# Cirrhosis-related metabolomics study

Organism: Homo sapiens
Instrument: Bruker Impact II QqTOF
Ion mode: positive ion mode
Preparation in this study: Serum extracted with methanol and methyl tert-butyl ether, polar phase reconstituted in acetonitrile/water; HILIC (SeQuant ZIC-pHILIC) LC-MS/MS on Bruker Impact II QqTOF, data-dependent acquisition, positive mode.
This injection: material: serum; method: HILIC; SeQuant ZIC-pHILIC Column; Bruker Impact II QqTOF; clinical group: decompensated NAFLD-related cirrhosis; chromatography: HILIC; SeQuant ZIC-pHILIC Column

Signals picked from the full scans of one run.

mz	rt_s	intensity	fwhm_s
173.986	1303	1.0e3	17
125.072	1305	5.6e2	4
163.019	1305	6.3e2	13
246.207	1305	5.2e2	2
323.976	1307	3.8e2	3
82.026	1308	6.9e2	9
86.096	1309	4.8e2	3
175.028	1310	7.5e2	17
277.013	1311	8.7e2	2
132.103	1313	4.6e2	6
140.070	1313	5.4e2	7
158.998	1315	7.5e2	8
246.207	1317	5.9e2	2
82.026	1318	9.1e2	4
315.233	1318	8.0e2	26
217.040	1319	7.0e2	2
550.906	1319	5.2e2	3
125.072	1320	6.8e2	11
177.008	1321	4.4e2	5
219.052	1321	5.4e2	4
246.207	1322	6.0e2	3
116.072	1322	4.4e2	3
163.019	1322	5.5e2	10
73.065	1323	4.9e2	3
128.071	1324	6.5e2	5
246.206	1325	6.1e2	7
158.998	1326	6.0e2	5
140.070	1327	6.9e2	8
172.990	1327	5.6e2	8
143.056	1329	5.1e2	2
550.904	1331	4.1e2	2
163.019	1331	6.6e2	18
323.979	1331	5.2e2	3
132.103	1332	5.1e2	3
143.056	1333	5.4e2	4
128.072	1333	5.8e2	6
305.967	1335	1.7e3	102
177.008	1339	4.5e2	4
217.039	1340	7.9e2	23
158.998	1340	6.1e2	14
125.072	1342	6.4e2	17
73.065	1342	5.6e2	2
116.071	1344	4.9e2	4
132.103	1345	4.4e2	7
140.069	1346	4.5e2	3
126.055	1347	4.3e2	4
277.013	1347	8.3e2	49
172.991	1348	4.0e2	2
128.072	1349	6.2e2	6
219.052	1349	4.8e2	3
143.055	1350	4.7e2	3
173.986	1351	7.5e2	30
132.103	1351	4.5e2	3
175.029	1351	7.3e2	36
172.990	1353	6.0e2	4
158.997	1353	6.2e2	13
132.103	1354	3.8e2	3
219.053	1356	5.4e2	3
140.069	1358	5.3e2	4
329.209	1363	4.7e2	3
217.039	1363	5.4e2	4
143.055	1363	7.0e2	4
173.986	1364	5.8e2	1
277.014	1365	6.9e2	39
126.056	1365	4.9e2	3
132.103	1368	4.7e2	7
128.072	1369	7.7e2	49
217.038	1370	5.5e2	3
177.008	1371	5.6e2	6
217.038	1374	5.9e2	5
323.976	1377	4.2e2	2
329.211	1377	4.6e2	7
143.055	1377	7.4e2	8
172.990	1379	5.7e2	9
173.986	1380	8.6e2	28
177.008	1380	5.5e2	3
323.977	1380	4.9e2	3
143.054	1381	4.5e2	4
126.055	1383	4.6e2	2
73.065	1383	6.3e2	4
246.207	1384	5.4e2	5
163.020	1385	8.0e2	7
81.031	1386	8.6e2	51
315.229	1386	6.4e2	4
177.008	1387	4.4e2	3
125.072	1388	8.8e2	22
143.055	1388	5.2e2	4
126.056	1388	7.1e2	7
217.038	1389	7.1e2	15
158.997	1389	5.5e2	2
116.986	1389	4.7e2	2
175.028	1389	7.5e2	40
140.070	1390	6.3e2	2
329.213	1391	5.4e2	5
73.065	1392	5.9e2	3
217.039	1395	5.3e2	11
143.055	1396	5.3e2	2
219.053	1397	4.8e2	3
126.056	1398	5.8e2	3
246.207	1398	4.6e2	2
163.019	1401	1.0e3	11
132.104	1402	4.7e2	8
323.979	1402	4.2e2	5
173.986	1403	6.2e2	10
143.054	1404	6.8e2	5
277.012	1404	6.6e2	4
177.009	1405	4.3e2	2
158.998	1408	5.3e2	5
219.053	1412	4.8e2	4
143.055	1412	6.9e2	6
126.055	1412	4.5e2	2
175.029	1412	7.6e2	12
323.978	1412	5.9e2	3
173.986	1414	5.9e2	6
172.992	1414	5.2e2	3
128.072	1416	7.2e2	11
277.014	1416	4.8e2	5
158.998	1417	4.9e2	6
132.103	1417	6.6e2	6
73.065	1418	5.3e2	2
143.056	1418	5.2e2	3
125.072	1419	6.1e2	7
315.233	1424	9.9e2	9
130.088	1426	5.7e2	3
126.056	1427	5.1e2	2
125.071	1427	5.9e2	4
81.031	1427	7.0e2	6
128.072	1428	8.2e2	11
116.987	1428	4.8e2	2
217.039	1429	6.0e2	19
329.211	1429	6.9e2	5
132.103	1429	5.5e2	6
191.001	1429	4.6e2	2
73.065	1430	4.8e2	6
116.071	1433	4.7e2	3
158.997	1434	5.9e2	18
277.012	1435	6.3e2	5
128.072	1437	6.3e2	1
329.210	1437	5.4e2	4
125.072	1437	8.3e2	9
143.055	1438	6.9e2	15
177.009	1438	5.2e2	5
172.990	1439	6.0e2	10
140.070	1439	5.3e2	3
175.029	1440	1.1e3	1
132.103	1440	4.8e2	2
102.055	1440	4.6e2	4
128.071	1442	8.0e2	14
73.065	1443	6.8e2	9
173.986	1445	7.0e2	8
126.056	1445	6.4e2	7
217.039	1445	5.5e2	15
175.028	1448	5.6e2	6
132.103	1449	6.4e2	5
143.055	1451	5.7e2	3
172.991	1452	7.3e2	3
329.212	1453	5.9e2	7
125.072	1454	7.9e2	19
173.986	1455	6.8e2	3
175.029	1455	6.1e2	2
116.987	1455	5.6e2	3
73.065	1455	6.0e2	6
158.997	1456	4.8e2	4
143.056	1457	4.8e2	3
81.031	1458	8.1e2	35
128.072	1458	7.3e2	23
315.230	1459	1.1e3	5
73.065	1459	5.1e2	2
217.039	1459	5.6e2	12
158.997	1460	5.3e2	2
329.214	1463	5.6e2	3
277.013	1463	4.0e2	3
102.056	1464	5.8e2	1
172.991	1467	4.0e2	4
175.028	1469	6.1e2	26
217.038	1472	7.6e2	18
126.056	1472	5.7e2	9
81.031	1472	6.0e2	6
173.986	1473	7.3e2	26
132.103	1475	5.7e2	5
82.026	1475	1.0e3	7
125.071	1477	6.4e2	13
140.069	1478	4.8e2	3
203.077	1478	4.7e2	3
73.065	1479	5.8e2	2
126.056	1483	5.2e2	4
177.009	1483	5.3e2	4
172.990	1486	5.2e2	2
315.232	1486	1.0e3	15
158.997	1486	5.5e2	4
329.211	1487	6.7e2	7
73.065	1487	5.2e2	2
217.039	1487	6.7e2	6
116.071	1487	4.8e2	1
159.051	1488	4.3e2	3
128.072	1489	9.4e2	27
172.989	1490	4.6e2	3
315.230	1491	6.9e2	4
162.035	1491	3.6e2	2
81.031	1494	8.7e2	8
